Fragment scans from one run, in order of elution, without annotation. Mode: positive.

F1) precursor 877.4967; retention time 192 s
-----
89.057 <2>
212.141 <1>
236.071 <1>
249.126 <1>
277.200 <2>
283.033 <1>
287.064 <2>
299.058 <1>
302.119 <1>
365.029 <2>
365.152 <1>
383.008 <1>
432.764 <2>
511.578 <2>
582.529 <2>
638.644 <1>
647.221 <2>
663.183 <1>
663.227 <3>
671.343 <1>
676.271 <1>
754.654 <2>
761.428 <1>
856.506 <2>
861.380 <2>
873.559 <1>
874.557 <4>
877.497 <100>
-----

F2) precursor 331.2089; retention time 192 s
-----
105.031 <5>
149.060 <92>
150.061 <5>
228.106 <6>
329.196 <6>
331.208 <100>
-----

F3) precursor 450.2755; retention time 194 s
-----
80.055 <22>
87.045 <7>
89.059 <97>
102.067 <14>
107.071 <4>
124.082 <14>
133.086 <100>
134.085 <6>
142.093 <4>
144.076 <4>
146.094 <6>
155.099 <42>
164.105 <6>
166.092 <6>
177.112 <80>
188.107 <9>
199.125 <16>
221.139 <19>
232.135 <4>
233.077 <7>
243.155 <6>
265.166 <9>
283.171 <6>
439.250 <6>
447.246 <5>
447.737 <11>
-----

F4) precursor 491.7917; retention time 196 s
-----
89.059 <100>
90.064 <10>
117.083 <12>
133.084 <59>
166.088 <27>
177.112 <42>
179.001 <9>
188.104 <22>
199.125 <12>
210.118 <25>
221.138 <25>
232.125 <18>
233.085 <9>
251.079 <16>
254.146 <29>
267.158 <11>
276.162 <12>
283.150 <11>
285.063 <14>
309.195 <16>
459.137 <26>
472.293 <11>
473.290 <12>
480.809 <14>
481.313 <11>
483.284 <49>
483.742 <12>
483.781 <34>
-----

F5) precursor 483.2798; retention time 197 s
-----
87.045 <9>
89.059 <100>
90.063 <10>
105.032 <7>
124.084 <12>
133.087 <88>
134.086 <8>
137.036 <9>
139.078 <11>
144.078 <24>
166.091 <11>
177.110 <26>
179.124 <7>
210.113 <27>
221.137 <17>
232.130 <26>
243.159 <8>
254.143 <14>
259.106 <8>
276.156 <13>
283.166 <10>
287.149 <7>
305.118 <9>
326.101 <8>
380.159 <7>
439.256 <16>
462.206 <7>
481.238 <16>
-----

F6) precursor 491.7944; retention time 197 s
-----
133.088 <100>
134.092 <20>
143.105 <23>
144.077 <36>
160.079 <21>
160.993 <27>
161.101 <24>
177.109 <30>
200.106 <26>
210.117 <38>
221.136 <34>
232.033 <21>
232.114 <27>
237.069 <20>
276.157 <34>
284.089 <21>
293.773 <23>
303.033 <31>
355.020 <22>
436.771 <23>
439.260 <23>
457.216 <21>
459.132 <21>
480.807 <46>
483.285 <73>
483.782 <33>
484.276 <42>
491.791 <48>
-----

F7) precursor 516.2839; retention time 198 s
-----
89.059 <5>
133.087 <8>
144.082 <3>
166.089 <4>
177.111 <4>
188.102 <10>
211.169 <2>
232.129 <4>
233.071 <2>
241.032 <2>
241.093 <1>
251.076 <2>
254.143 <3>
265.165 <2>
298.179 <2>
303.080 <2>
307.140 <2>
323.101 <2>
385.095 <2>
419.206 <2>
505.298 <6>
505.793 <7>
513.272 <10>
513.805 <5>
514.059 <2>
514.284 <2>
514.312 <2>
516.285 <100>
-----

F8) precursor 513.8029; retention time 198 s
-----
87.043 <21>
89.060 <98>
133.086 <88>
144.075 <34>
166.089 <24>
171.063 <18>
177.110 <100>
188.105 <36>
210.118 <41>
219.118 <17>
232.130 <29>
233.070 <21>
239.148 <22>
243.154 <31>
254.147 <52>
276.158 <23>
298.174 <24>
305.141 <21>
307.104 <22>
320.188 <22>
331.119 <17>
371.228 <16>
493.154 <21>
502.823 <25>
505.102 <24>
505.300 <84>
505.798 <59>
506.294 <20>
-----

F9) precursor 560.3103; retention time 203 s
-----
87.046 <2>
89.060 <8>
102.069 <2>
133.085 <8>
134.084 <2>
166.091 <3>
177.056 <2>
177.112 <7>
178.120 <3>
188.103 <5>
203.105 <2>
210.115 <2>
221.136 <4>
233.083 <2>
240.113 <2>
254.143 <10>
298.158 <2>
321.180 <2>
337.104 <5>
349.195 <2>
547.156 <2>
549.313 <10>
549.820 <11>
550.317 <3>
557.298 <16>
557.828 <11>
558.333 <9>
560.310 <100>
-----

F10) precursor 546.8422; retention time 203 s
-----
89.059 <8>
133.085 <14>
177.112 <7>
233.081 <11>
234.080 <4>
337.104 <100>
338.108 <22>
-----

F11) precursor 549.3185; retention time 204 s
-----
89.059 <9>
133.084 <7>
166.094 <5>
177.109 <4>
233.077 <12>
337.104 <100>
338.107 <20>
-----

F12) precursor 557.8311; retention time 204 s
-----
89.059 <46>
133.083 <68>
137.059 <20>
144.077 <27>
146.098 <20>
168.110 <25>
177.108 <100>
199.129 <19>
210.119 <21>
221.138 <66>
232.129 <39>
254.139 <32>
256.089 <19>
276.152 <41>
337.104 <25>
347.019 <23>
347.130 <20>
365.047 <21>
484.741 <19>
489.111 <19>
495.348 <19>
505.292 <21>
513.197 <21>
538.849 <24>
549.255 <20>
549.315 <34>
549.813 <32>
556.273 <21>
-----

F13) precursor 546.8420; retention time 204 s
-----
89.058 <8>
133.086 <7>
177.111 <5>
233.079 <18>
337.105 <100>
338.107 <19>
-----

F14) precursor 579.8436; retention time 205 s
-----
89.060 <73>
90.065 <20>
124.080 <19>
133.085 <79>
144.073 <23>
153.056 <21>
166.092 <29>
177.111 <27>
188.106 <67>
207.054 <21>
218.095 <23>
232.131 <21>
254.150 <21>
265.162 <20>
267.162 <26>
268.087 <15>
285.039 <16>
298.170 <28>
337.107 <77>
341.125 <16>
366.142 <20>
472.656 <17>
568.855 <36>
569.348 <31>
571.327 <87>
571.834 <38>
572.344 <28>
579.847 <100>
-----

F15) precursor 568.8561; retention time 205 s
-----
87.045 <17>
89.059 <100>
90.064 <13>
107.069 <11>
124.081 <19>
133.086 <89>
134.088 <13>
144.077 <22>
166.090 <69>
175.093 <14>
177.113 <55>
181.049 <13>
188.103 <56>
199.126 <13>
210.114 <15>
221.139 <38>
232.140 <13>
243.147 <20>
246.149 <11>
254.141 <17>
265.169 <17>
276.157 <22>
295.705 <12>
371.088 <11>
389.085 <11>
413.247 <11>
566.304 <17>
567.307 <29>
-----

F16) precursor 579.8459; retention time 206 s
-----
89.059 <100>
133.085 <93>
136.086 <34>
150.064 <43>
155.107 <51>
162.947 <32>
166.087 <54>
177.112 <91>
188.102 <34>
197.011 <33>
221.141 <66>
233.082 <55>
242.083 <38>
254.141 <58>
267.147 <59>
276.153 <52>
337.109 <56>
338.111 <50>
365.134 <33>
371.112 <38>
406.706 <35>
532.213 <35>
538.338 <33>
568.186 <32>
569.340 <36>
571.343 <32>
577.290 <43>
579.839 <56>
-----

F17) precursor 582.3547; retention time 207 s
-----
89.058 <79>
102.068 <13>
133.085 <100>
134.088 <14>
146.093 <20>
155.099 <34>
166.088 <9>
168.107 <12>
177.111 <69>
199.127 <24>
210.103 <10>
219.123 <17>
221.137 <29>
243.158 <20>
265.138 <12>
267.148 <18>
275.058 <10>
325.120 <9>
337.107 <23>
391.095 <10>
392.018 <10>
485.303 <12>
506.039 <10>
579.319 <17>
579.854 <14>
580.293 <16>
580.326 <18>
580.359 <15>
-----

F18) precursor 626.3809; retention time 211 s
-----
87.043 <21>
89.060 <100>
102.069 <24>
124.081 <12>
127.094 <10>
133.087 <43>
149.058 <13>
151.041 <32>
155.095 <17>
157.123 <10>
177.109 <42>
199.125 <38>
221.136 <18>
243.160 <18>
265.163 <19>
283.152 <12>
309.178 <14>
327.137 <9>
337.096 <12>
344.174 <19>
468.249 <32>
469.241 <9>
594.345 <16>
615.361 <10>
615.860 <11>
623.314 <9>
623.888 <16>
624.352 <13>
-----

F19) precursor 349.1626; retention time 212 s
-----
81.065 <8>
105.030 <10>
109.061 <9>
123.080 <9>
149.094 <7>
151.148 <10>
161.090 <7>
198.133 <12>
211.099 <9>
221.006 <8>
223.094 <8>
225.056 <8>
227.076 <18>
240.127 <9>
241.103 <10>
257.126 <8>
275.074 <12>
276.046 <9>
301.083 <10>
301.118 <12>
303.129 <16>
304.165 <9>
321.052 <8>
327.147 <15>
344.946 <8>
347.135 <12>
347.184 <13>
349.163 <100>
-----

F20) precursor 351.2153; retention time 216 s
-----
79.022 <2>
97.063 <1>
101.029 <1>
123.041 <1>
128.079 <1>
163.085 <1>
181.146 <1>
182.055 <2>
189.123 <1>
197.073 <2>
223.137 <1>
235.135 <1>
237.142 <1>
247.098 <2>
251.135 <1>
265.129 <2>
273.137 <1>
290.177 <1>
291.193 <1>
303.194 <3>
307.140 <2>
322.134 <1>
334.119 <2>
349.107 <5>
349.161 <28>
349.197 <12>
349.276 <1>
351.212 <100>
-----

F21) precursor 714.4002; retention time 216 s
-----
133.085 <10>
185.080 <12>
200.015 <11>
217.124 <10>
247.121 <15>
252.945 <18>
273.142 <16>
314.149 <14>
334.945 <11>
359.159 <12>
376.456 <11>
381.195 <13>
448.065 <11>
458.244 <10>
459.044 <11>
468.235 <12>
490.445 <12>
491.076 <12>
525.107 <12>
550.212 <10>
561.123 <12>
610.921 <12>
678.370 <11>
703.914 <11>
711.372 <15>
711.926 <24>
712.419 <31>
714.402 <100>
-----

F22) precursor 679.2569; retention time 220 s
-----
337.105 <79>
338.110 <12>
365.136 <100>
366.142 <16>
367.141 <5>
397.005 <5>
676.366 <6>
-----

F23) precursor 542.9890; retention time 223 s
-----
86.101 <12>
89.059 <10>
133.087 <40>
177.114 <32>
186.993 <11>
188.098 <10>
191.074 <12>
197.101 <13>
228.798 <11>
269.801 <9>
271.147 <17>
297.158 <11>
298.085 <13>
335.181 <29>
337.104 <100>
338.115 <11>
340.185 <11>
377.682 <10>
419.134 <8>
422.240 <9>
443.156 <11>
480.206 <10>
484.149 <9>
498.273 <9>
498.488 <14>
499.028 <11>
524.589 <9>
541.353 <12>
-----

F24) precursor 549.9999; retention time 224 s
-----
89.059 <7>
102.067 <4>
133.083 <5>
146.096 <5>
233.082 <8>
298.166 <4>
337.105 <100>
338.109 <18>
547.321 <11>
-----

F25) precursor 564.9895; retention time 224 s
-----
89.064 <6>
95.051 <5>
133.084 <7>
135.102 <5>
144.078 <11>
154.050 <5>
156.981 <4>
166.090 <4>
177.103 <6>
188.101 <5>
205.085 <5>
233.098 <5>
237.095 <4>
251.126 <5>
251.163 <8>
254.133 <6>
265.098 <4>
287.121 <4>
289.802 <4>
335.188 <7>
337.103 <100>
338.109 <19>
355.172 <4>
441.011 <4>
562.294 <5>
563.002 <6>
563.258 <7>
563.340 <9>
-----

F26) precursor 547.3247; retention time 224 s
-----
233.080 <11>
272.147 <4>
298.165 <6>
337.103 <100>
338.107 <16>
339.113 <8>
545.305 <6>
547.327 <6>
-----

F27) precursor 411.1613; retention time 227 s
-----
105.033 <8>
131.089 <8>
136.937 <7>
141.090 <6>
143.068 <6>
149.060 <23>
149.094 <6>
159.079 <6>
211.039 <6>
215.030 <6>
220.108 <11>
239.117 <6>
240.136 <7>
251.116 <6>
252.164 <6>
261.104 <10>
283.100 <6>
293.156 <6>
294.991 <7>
351.155 <14>
366.109 <7>
373.186 <6>
393.225 <7>
395.275 <5>
398.991 <8>
409.215 <12>
409.258 <28>
411.166 <100>
-----

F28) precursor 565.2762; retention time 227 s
-----
107.069 <5>
133.070 <7>
133.086 <14>
147.044 <4>
175.096 <4>
179.002 <7>
251.158 <7>
294.151 <6>
337.105 <100>
338.110 <20>
355.108 <4>
563.362 <10>
-----

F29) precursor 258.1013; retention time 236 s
-----
105.033 <29>
115.969 <3>
117.004 <3>
145.067 <4>
160.993 <7>
163.050 <2>
163.076 <38>
164.080 <21>
165.079 <5>
179.001 <14>
189.022 <3>
191.058 <3>
197.013 <11>
197.084 <5>
206.087 <3>
209.068 <4>
210.069 <3>
211.036 <2>
215.023 <26>
218.070 <4>
229.034 <2>
235.114 <2>
238.045 <3>
238.082 <2>
240.131 <3>
249.081 <2>
255.054 <4>
258.101 <100>
-----

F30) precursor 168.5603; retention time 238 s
-----
77.030 <7>
78.044 <4>
84.963 <6>
90.945 <7>
91.064 <5>
95.084 <6>
104.909 <6>
105.032 <100>
106.032 <7>
123.111 <8>
131.003 <9>
139.044 <7>
145.017 <6>
151.039 <9>
157.052 <32>
157.197 <8>
160.989 <4>
166.056 <35>
166.999 <6>
-----

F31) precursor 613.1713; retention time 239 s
-----
136.933 <10>
154.943 <8>
172.955 <9>
253.007 <8>
261.104 <6>
271.026 <24>
294.995 <6>
375.006 <5>
375.051 <97>
375.188 <4>
376.043 <5>
393.060 <100>
394.067 <13>
395.045 <5>
395.077 <5>
611.329 <4>
-----

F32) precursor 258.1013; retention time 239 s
-----
105.033 <12>
117.091 <6>
160.992 <5>
163.075 <20>
164.078 <11>
165.082 <3>
179.001 <16>
180.007 <3>
186.073 <3>
189.045 <3>
191.061 <4>
197.011 <31>
197.084 <26>
206.088 <18>
207.054 <2>
209.067 <6>
215.022 <47>
216.026 <5>
258.102 <100>
-----

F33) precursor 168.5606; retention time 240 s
-----
77.040 <16>
105.033 <100>
106.035 <21>
109.099 <12>
112.990 <7>
113.967 <7>
114.037 <12>
115.003 <7>
117.093 <8>
128.145 <8>
133.028 <11>
151.025 <7>
157.050 <46>
157.113 <10>
166.056 <56>
167.057 <9>
-----

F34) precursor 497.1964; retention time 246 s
-----
133.103 <4>
259.095 <12>
261.109 <100>
262.111 <8>
317.139 <6>
437.177 <5>
497.201 <27>
-----

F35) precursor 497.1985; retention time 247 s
-----
117.069 <6>
259.092 <59>
260.099 <9>
261.109 <100>
262.116 <13>
437.179 <6>
497.197 <55>
-----

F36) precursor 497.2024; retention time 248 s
-----
259.094 <100>
260.098 <21>
261.109 <73>
262.115 <7>
437.176 <6>
497.197 <19>
-----

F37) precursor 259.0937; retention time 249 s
-----
258.100 <1>
258.873 <1>
259.093 <100>
-----

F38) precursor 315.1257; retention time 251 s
-----
105.034 <10>
149.059 <100>
150.063 <10>
-----

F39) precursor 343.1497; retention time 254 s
-----
105.031 <32>
144.072 <5>
156.058 <5>
163.046 <7>
163.076 <100>
164.077 <12>
173.039 <5>
215.117 <4>
218.805 <5>
254.040 <4>
264.833 <6>
268.233 <4>
279.194 <5>
295.078 <6>
305.105 <6>
312.067 <5>
319.153 <4>
343.149 <7>
-----

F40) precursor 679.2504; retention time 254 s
-----
337.105 <36>
338.105 <13>
365.136 <100>
366.140 <17>
-----

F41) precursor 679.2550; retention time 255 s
-----
107.085 <5>
337.104 <56>
338.102 <9>
365.096 <5>
365.137 <100>
366.139 <21>
-----

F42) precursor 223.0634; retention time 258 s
-----
81.068 <24>
84.956 <16>
111.081 <18>
134.108 <12>
155.995 <21>
181.055 <16>
194.995 <19>
201.063 <17>
207.009 <15>
207.037 <25>
207.999 <38>
209.012 <51>
210.012 <15>
223.065 <100>
-----

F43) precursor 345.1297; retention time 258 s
-----
105.035 <30>
125.094 <7>
135.045 <5>
147.117 <7>
149.062 <12>
163.075 <100>
164.078 <27>
179.071 <13>
211.079 <5>
227.118 <4>
293.209 <8>
329.196 <6>
345.127 <58>
-----

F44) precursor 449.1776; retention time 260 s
-----
100.075 <3>
121.096 <3>
129.069 <4>
137.057 <4>
143.107 <5>
153.101 <6>
170.107 <3>
173.137 <3>
177.045 <4>
181.039 <3>
197.009 <4>
204.156 <6>
225.159 <4>
233.146 <3>
238.091 <4>
241.047 <3>
269.309 <5>
280.131 <3>
295.000 <4>
334.155 <4>
336.153 <4>
379.191 <4>
403.980 <3>
430.256 <4>
447.164 <5>
447.233 <5>
447.281 <7>
449.181 <100>
-----

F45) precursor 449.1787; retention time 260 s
-----
118.076 <5>
118.920 <4>
125.096 <4>
136.932 <4>
157.099 <4>
176.080 <5>
183.115 <4>
184.072 <4>
193.164 <5>
197.011 <7>
215.165 <4>
224.130 <4>
224.974 <4>
249.140 <5>
251.081 <4>
285.113 <4>
315.081 <6>
327.154 <4>
336.127 <5>
339.274 <8>
344.146 <4>
371.176 <5>
371.219 <4>
386.930 <4>
403.092 <4>
415.320 <6>
447.242 <4>
449.178 <100>
-----

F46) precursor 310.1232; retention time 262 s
-----
82.988 <4>
100.021 <38>
116.018 <35>
118.033 <31>
139.114 <6>
166.956 <100>
179.997 <4>
184.968 <14>
193.071 <4>
195.069 <4>
197.996 <14>
199.000 <6>
223.025 <8>
231.174 <5>
254.063 <18>
255.063 <5>
273.191 <4>
275.206 <6>
279.081 <11>
293.211 <12>
308.196 <5>
-----

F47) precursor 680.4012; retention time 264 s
-----
147.121 <4>
173.066 <7>
205.114 <5>
292.987 <4>
310.149 <5>
310.182 <7>
337.104 <58>
338.111 <18>
365.134 <100>
366.140 <37>
367.138 <6>
677.322 <5>
678.325 <6>
680.396 <23>
-----

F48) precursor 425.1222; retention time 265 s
-----
95.048 <3>
139.102 <3>
145.101 <4>
149.060 <7>
163.076 <14>
167.107 <4>
175.073 <3>
177.094 <5>
177.113 <5>
180.999 <5>
193.071 <4>
207.135 <5>
209.116 <3>
225.030 <5>
240.080 <3>
253.061 <5>
253.146 <5>
269.186 <3>
289.183 <4>
301.140 <4>
325.296 <4>
326.157 <5>
355.178 <4>
387.244 <3>
397.163 <5>
409.327 <7>
423.130 <4>
425.123 <100>
-----

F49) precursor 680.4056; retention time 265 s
-----
193.129 <5>
233.077 <4>
290.151 <4>
310.175 <7>
337.102 <67>
338.108 <14>
363.177 <4>
365.136 <100>
366.136 <19>
367.140 <13>
680.403 <8>
-----

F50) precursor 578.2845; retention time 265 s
-----
143.086 <7>
183.122 <5>
201.130 <6>
261.110 <63>
262.112 <7>
262.175 <5>
308.213 <4>
337.106 <100>
337.925 <4>
338.105 <25>
339.111 <6>
365.140 <31>
366.136 <10>
381.194 <6>
403.192 <4>
441.211 <16>
491.253 <4>
-----

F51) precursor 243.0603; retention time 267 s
-----
100.995 <8>
105.033 <27>
106.034 <6>
125.096 <13>
127.100 <10>
129.011 <7>
142.022 <8>
149.021 <6>
149.056 <8>
151.031 <7>
153.066 <9>
163.028 <28>
167.979 <9>
178.999 <6>
181.042 <13>
184.031 <7>
193.050 <7>
230.070 <8>
243.059 <100>
-----

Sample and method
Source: Homo sapiens
Instrument: maXis
Material: feces
Project: Danone fermentation study
